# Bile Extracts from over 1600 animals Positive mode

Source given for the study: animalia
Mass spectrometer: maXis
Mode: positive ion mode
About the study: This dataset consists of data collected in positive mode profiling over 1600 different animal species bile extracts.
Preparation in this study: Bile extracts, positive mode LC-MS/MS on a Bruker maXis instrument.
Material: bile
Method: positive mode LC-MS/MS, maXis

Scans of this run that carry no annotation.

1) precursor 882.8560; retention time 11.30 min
134.9996=0.17 / 158.9653=0.14 / 200.9561=0.21 / 226.9527=0.56 / 270.9742=1.00 / 336.9122=0.09 / 337.9863=0.08 / 362.9153=0.12 / 404.9064=0.08 / 406.9485=0.30 / 428.9220=0.08 / 430.9034=0.14 / 474.9321=0.27 / 475.9351=0.08

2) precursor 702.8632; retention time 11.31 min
158.9627=0.21 / 226.8775=0.02 / 226.9517=1.00 / 227.9510=0.04 / 294.9313=0.04 / 332.1774=0.02 / 362.9269=0.11 / 430.9157=0.03

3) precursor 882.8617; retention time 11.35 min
135.0037=0.09 / 158.9664=0.08 / 200.9540=0.22 / 226.9528=0.41 / 270.9398=0.13 / 270.9777=1.00 / 336.9240=0.16 / 338.9264=0.06 / 338.9622=0.08 / 362.9196=0.07 / 404.9121=0.11 / 406.9499=0.08 / 474.9247=0.14 / 540.8982=0.06

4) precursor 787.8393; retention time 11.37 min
135.0060=0.06 / 158.9636=0.08 / 176.0152=0.05 / 176.0662=0.05 / 184.0713=1.00 / 185.0746=0.05 / 226.9507=0.34 / 243.9432=0.13 / 244.9789=0.06 / 270.9795=0.05 / 312.0341=0.05 / 314.9973=0.07 / 430.9170=0.06 / 447.9077=0.05

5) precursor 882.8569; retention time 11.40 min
135.0036=0.23 / 158.9647=0.13 / 200.9552=0.29 / 226.9499=0.55 / 270.9768=1.00 / 271.9856=0.13 / 272.9621=0.09 / 336.9292=0.26 / 338.9748=0.12 / 362.9210=0.16 / 406.9496=0.26 / 474.9309=0.20 / 540.8792=0.08 / 610.9244=0.09

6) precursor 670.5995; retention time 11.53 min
135.0022=0.15 / 158.9639=0.23 / 193.9499=0.05 / 200.9639=0.05 / 226.9450=0.39 / 256.8947=0.05 / 270.9463=0.06 / 270.9738=0.10 / 302.9708=0.05 / 314.9892=0.05 / 329.0165=0.11 / 329.0843=0.06 / 329.2375=0.10 / 670.6058=1.00

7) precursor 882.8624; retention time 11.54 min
135.0015=0.30 / 201.9624=0.05 / 202.9903=0.06 / 226.8961=0.06 / 226.9530=0.49 / 270.9745=1.00 / 271.9818=0.16 / 336.9312=0.15 / 338.9398=0.08 / 338.9728=0.09 / 362.9204=0.13 / 406.9447=0.13 / 430.9165=0.12 / 474.9383=0.25

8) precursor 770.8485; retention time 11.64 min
158.9645=0.21 / 226.9505=1.00 / 227.9528=0.02 / 228.9528=0.02 / 294.9320=0.07 / 362.8806=0.03 / 362.9226=0.10 / 430.9125=0.06 / 498.8981=0.02

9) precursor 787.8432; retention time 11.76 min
135.0043=0.11 / 158.9627=0.13 / 184.0739=1.00 / 226.9492=0.34 / 242.9213=0.06 / 243.9406=0.16 / 244.9733=0.07 / 245.0022=0.05 / 311.8930=0.04 / 312.0466=0.11 / 315.0027=0.05 / 362.9293=0.10 / 380.9547=0.05 / 447.8828=0.06

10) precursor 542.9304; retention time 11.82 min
135.0033=1.00 / 162.0446=0.04 / 200.9534=0.20 / 226.9512=0.09 / 255.9903=0.04 / 256.2408=0.06 / 268.9579=0.06 / 269.9912=0.05 / 270.9782=0.21 / 271.1030=0.06 / 311.2894=0.05 / 417.0519=0.05 / 540.4813=0.05 / 540.5357=0.08

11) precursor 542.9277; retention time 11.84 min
135.0031=1.00 / 200.9548=0.27 / 202.9897=0.06 / 226.9516=0.08 / 270.9723=0.15 / 540.5386=0.04

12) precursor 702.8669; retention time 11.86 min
158.9635=0.34 / 226.9508=1.00 / 227.9508=0.04 / 270.9697=0.02 / 294.9352=0.08 / 335.2156=0.05 / 362.9276=0.11

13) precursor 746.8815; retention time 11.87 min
135.0021=0.62 / 158.9596=0.10 / 200.9150=0.07 / 200.9498=0.45 / 226.9528=0.38 / 268.9324=0.08 / 268.9648=0.07 / 270.9255=0.10 / 270.9738=1.00 / 271.9788=0.08 / 336.9255=0.21 / 406.9534=0.09 / 474.9383=0.08 / 709.3707=0.10

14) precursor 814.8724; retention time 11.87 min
135.0020=0.45 / 200.9505=0.20 / 226.9478=0.36 / 243.9216=0.08 / 268.9589=0.08 / 270.9706=1.00 / 271.9753=0.08 / 294.9430=0.12 / 336.9220=0.20 / 338.9686=0.08 / 362.9209=0.18 / 406.9439=0.13 / 421.2422=0.12 / 474.9410=0.10

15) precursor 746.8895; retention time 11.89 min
134.9997=0.34 / 158.9595=0.10 / 200.9506=0.39 / 202.9856=0.09 / 226.9494=0.25 / 269.9922=0.09 / 270.8944=0.05 / 270.9757=1.00 / 271.9751=0.06 / 292.9656=0.05 / 336.9328=0.12 / 338.9538=0.07 / 406.9372=0.06 / 413.2685=0.09

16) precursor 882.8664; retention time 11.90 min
134.9991=0.11 / 177.0563=0.10 / 200.9566=0.25 / 226.9477=0.62 / 269.9922=0.10 / 270.9790=1.00 / 336.9280=0.18 / 338.9527=0.12 / 362.9345=0.20 / 404.9157=0.10 / 406.9368=0.11 / 406.9593=0.12 / 474.9185=0.20 / 474.9454=0.19

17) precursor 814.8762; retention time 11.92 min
135.0020=0.45 / 146.9825=0.07 / 158.9600=0.08 / 200.9531=0.18 / 226.9510=0.22 / 269.9909=0.06 / 270.9761=1.00 / 298.0310=0.06 / 336.9344=0.10 / 338.9735=0.07 / 339.0054=0.05 / 404.9032=0.06 / 406.9531=0.06 / 474.9401=0.06

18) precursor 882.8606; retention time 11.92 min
135.0020=0.13 / 158.9630=0.12 / 200.9345=0.09 / 226.9482=0.45 / 270.9755=1.00 / 294.9400=0.12 / 336.9218=0.14 / 338.9539=0.09 / 362.9341=0.11 / 406.9451=0.23 / 408.9530=0.09 / 430.9222=0.12 / 474.9355=0.24 / 498.9069=0.07

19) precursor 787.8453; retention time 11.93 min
135.0048=0.10 / 158.9555=0.04 / 158.9652=0.06 / 184.0732=1.00 / 185.0766=0.09 / 226.9505=0.34 / 243.9336=0.07 / 244.9489=0.05 / 244.9769=0.09 / 270.9796=0.07 / 311.9241=0.05 / 312.0354=0.04 / 315.0006=0.05 / 379.9156=0.05

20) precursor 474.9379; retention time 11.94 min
107.9694=0.05 / 134.0136=0.11 / 135.0029=1.00 / 135.0515=0.05 / 136.0049=0.05 / 153.0092=0.05 / 184.9653=0.05 / 202.9862=0.06 / 270.9793=0.10 / 360.3201=0.05

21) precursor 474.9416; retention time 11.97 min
132.9919=0.04 / 134.9455=0.06 / 135.0022=1.00 / 135.9986=0.07 / 158.9598=0.10 / 200.9513=0.11 / 201.0255=0.04 / 270.9803=0.13 / 274.0122=0.07

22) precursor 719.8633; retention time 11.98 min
107.9651=0.07 / 135.0001=0.19 / 158.9301=0.06 / 158.9665=0.26 / 175.0307=0.10 / 176.0664=0.16 / 226.9527=1.00 / 243.9429=0.23 / 244.9742=0.10 / 246.0230=0.08 / 270.9808=0.06 / 294.9374=0.14 / 312.0245=0.08 / 447.8983=0.06

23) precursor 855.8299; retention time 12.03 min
135.0040=0.21 / 146.9652=0.12 / 158.9599=0.22 / 200.9473=0.07 / 226.9512=1.00 / 243.9364=0.09 / 270.9744=0.12 / 294.9389=0.16 / 311.0030=0.07 / 311.9314=0.11 / 315.9936=0.07 / 362.9371=0.12 / 430.9088=0.12 / 515.8625=0.07

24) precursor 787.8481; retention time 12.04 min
148.9835=0.03 / 158.9646=0.06 / 184.0714=1.00 / 185.0830=0.04 / 226.9503=0.43 / 243.9468=0.11 / 270.9806=0.04 / 310.9985=0.04 / 311.9205=0.05 / 312.0421=0.05 / 336.9204=0.04 / 362.9248=0.04 / 379.9053=0.04 / 447.9034=0.05

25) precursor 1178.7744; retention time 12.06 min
135.0042=0.11 / 158.9631=0.29 / 226.9124=0.12 / 226.9506=1.00 / 294.9338=0.11 / 362.9215=0.37 / 430.9143=0.65 / 498.8976=0.30 / 518.9697=0.09 / 566.8763=0.21 / 634.8795=0.26 / 702.8636=0.14 / 770.8344=0.12 / 906.7906=0.10

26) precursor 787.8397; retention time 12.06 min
158.9637=0.11 / 176.0676=0.04 / 184.0737=1.00 / 185.0764=0.04 / 200.9532=0.06 / 226.9506=0.46 / 227.9511=0.03 / 243.9377=0.08 / 244.9567=0.03 / 270.9774=0.08 / 294.9259=0.04 / 311.9092=0.04 / 362.9198=0.06 / 447.9111=0.03

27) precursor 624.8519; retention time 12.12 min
135.0043=0.09 / 158.9665=0.18 / 200.9517=0.22 / 216.9240=0.23 / 226.9228=0.07 / 226.9493=0.29 / 270.9813=0.08 / 393.9697=0.07 / 539.9643=0.05 / 540.0073=0.14 / 558.0158=0.06 / 621.9600=0.16 / 622.0346=1.00 / 623.0367=0.17

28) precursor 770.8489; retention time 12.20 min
158.9651=0.20 / 184.0728=0.03 / 200.9523=0.03 / 226.9490=1.00 / 227.9453=0.02 / 294.9402=0.05 / 362.8540=0.03 / 362.9215=0.14 / 363.9278=0.02 / 430.9085=0.09

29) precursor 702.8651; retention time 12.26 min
158.9644=0.21 / 184.0724=0.05 / 226.9503=1.00 / 227.9536=0.04 / 294.9411=0.04 / 362.9261=0.11 / 430.9108=0.04

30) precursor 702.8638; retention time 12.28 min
158.9647=0.26 / 184.0728=0.12 / 226.9505=1.00 / 227.9561=0.03 / 294.9359=0.04 / 362.9256=0.10 / 430.9124=0.03

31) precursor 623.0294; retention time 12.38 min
248.9740=0.12 / 287.9470=0.12 / 331.9438=0.12 / 331.9630=0.13 / 393.9729=0.20 / 413.9716=0.18 / 415.9697=0.17 / 455.9863=0.16 / 475.9912=0.29 / 477.9867=0.29 / 540.0084=1.00 / 541.0031=0.14 / 558.0194=0.25 / 623.0328=0.97

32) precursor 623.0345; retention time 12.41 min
289.9377=0.11 / 331.9553=0.09 / 333.9424=0.09 / 351.9590=0.12 / 393.9681=0.18 / 413.9791=0.11 / 415.9805=0.11 / 455.9851=0.23 / 475.9949=0.22 / 477.9890=0.37 / 540.0067=0.89 / 541.0027=0.10 / 558.0142=0.32 / 623.0318=1.00

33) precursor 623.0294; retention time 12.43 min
289.9363=0.11 / 331.9598=0.16 / 351.9609=0.10 / 393.9713=0.26 / 413.9783=0.11 / 415.9723=0.13 / 455.9808=0.25 / 457.9792=0.12 / 475.9916=0.20 / 477.9900=0.33 / 540.0038=1.00 / 541.0065=0.12 / 558.0152=0.33 / 623.0328=0.93

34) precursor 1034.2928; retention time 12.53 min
292.1255=0.02 / 301.1416=0.17 / 302.1393=0.03 / 413.2626=1.00 / 414.2657=0.28 / 415.2716=0.03 / 416.2700=0.02 / 431.2856=0.04 / 643.9511=0.02 / 644.0187=0.04 / 931.6743=0.02

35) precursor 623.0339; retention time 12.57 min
331.9522=0.11 / 351.9626=0.09 / 353.9560=0.07 / 393.9685=0.23 / 413.9738=0.15 / 415.9750=0.17 / 455.9867=0.21 / 457.9850=0.08 / 475.9903=0.22 / 477.9878=0.34 / 540.0053=1.00 / 541.0070=0.12 / 558.0172=0.35 / 623.0320=0.88

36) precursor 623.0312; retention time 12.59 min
287.9455=0.09 / 289.9438=0.08 / 331.9544=0.14 / 351.9577=0.09 / 393.9692=0.24 / 413.9758=0.14 / 415.9731=0.14 / 455.9866=0.23 / 475.9933=0.27 / 477.9904=0.43 / 540.0068=1.00 / 541.0082=0.09 / 558.0188=0.32 / 623.0306=0.93

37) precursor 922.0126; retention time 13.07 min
151.0058=0.04 / 301.1410=0.11 / 789.9649=0.05 / 790.0508=0.04 / 922.0200=1.00

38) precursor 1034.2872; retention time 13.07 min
115.0387=0.03 / 189.0138=0.04 / 301.1411=0.12 / 302.1335=0.03 / 413.2654=1.00 / 414.1560=0.03 / 414.2649=0.20 / 415.2596=0.03 / 643.9974=0.05 / 755.9720=0.02

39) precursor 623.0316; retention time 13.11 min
289.9446=0.08 / 331.9520=0.15 / 351.9586=0.11 / 393.9683=0.25 / 413.9777=0.16 / 415.9713=0.16 / 455.9861=0.21 / 457.9857=0.08 / 475.9937=0.26 / 477.9901=0.45 / 540.0062=1.00 / 541.0055=0.10 / 558.0195=0.33 / 623.0330=0.84

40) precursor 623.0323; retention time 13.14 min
289.9418=0.07 / 331.9523=0.15 / 351.9586=0.09 / 393.9690=0.23 / 413.9747=0.13 / 415.9714=0.17 / 455.9862=0.24 / 457.9796=0.07 / 475.9948=0.20 / 477.9903=0.40 / 540.0062=1.00 / 541.0128=0.13 / 558.0177=0.34 / 623.0319=0.94

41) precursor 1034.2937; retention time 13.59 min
301.1369=0.11 / 302.1406=0.05 / 413.1895=0.08 / 413.2682=1.00 / 414.1378=0.03 / 414.2091=0.07 / 414.2687=0.29 / 415.2629=0.06 / 644.0175=0.04 / 861.7255=0.03

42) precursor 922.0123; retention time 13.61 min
301.1361=0.05 / 922.0130=1.00

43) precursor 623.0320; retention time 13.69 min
289.9396=0.06 / 331.9539=0.11 / 351.9594=0.08 / 393.9724=0.27 / 413.9766=0.14 / 415.9731=0.13 / 455.9883=0.22 / 475.9944=0.23 / 477.9869=0.39 / 478.9897=0.05 / 540.0061=1.00 / 541.0127=0.11 / 558.0172=0.37 / 623.0313=0.89
